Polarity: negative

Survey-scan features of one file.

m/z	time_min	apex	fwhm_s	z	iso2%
160.843	10.64	4.8e1	3	-	-
161.866	10.65	1.3e1	8	-	-
173.871	10.65	1.0e1	4	-	-
177.838	10.65	9.1e0	11	-	-
163.847	10.65	1.7e1	8	-	-
118.934	10.65	8.5e0	3	-	-
103.922	10.65	7.1e0	3	-	-
127.873	10.69	2.9e1	10	-	-
143.868	10.70	1.1e1	5	-	-
138.875	10.70	9.1e0	8	-	-
174.829	10.71	2.4e1	10	-	-
145.933	10.71	1.2e1	5	-	-
146.939	10.72	8.1e0	9	-	-
164.833	10.74	1.6e1	4	-	-
199.805	10.76	4.1e1	6	-	-
168.836	10.76	3.8e1	25	-	-
418.963	10.76	1.1e1	6	-	-
127.869	10.78	3.0e1	11	-	-
141.866	10.78	1.7e1	9	-	-
206.975	10.78	1.0e1	2	-	-
162.981	10.78	9.1e0	5	-	-
151.874	10.78	9.1e0	4	-	-
318.717	10.79	9.1e0	5	-	-
195.810	10.80	6.2e1	19	-	-
164.837	10.80	2.1e1	12	-	-
102.944	10.80	1.4e1	4	-	-
126.883	10.81	6.1e0	5	-	-
316.731	10.82	9.1e0	7	-	-
122.892	10.82	7.8e0	6	-	-
178.873	10.82	5.1e0	4	-	-
134.892	10.83	2.0e1	5	-	-
136.892	10.83	1.5e1	8	-	-
135.900	10.84	7.1e0	7	-	-
172.830	10.85	5.0e1	12	-	-
118.930	10.85	1.0e1	3	-	-
405.276	10.85	1.0e1	3	-	-
199.804	10.86	4.6e1	5	-	-
125.871	10.86	3.2e1	15	-	-
164.835	10.86	2.0e1	3	-	-
134.986	10.86	8.1e0	5	-	-
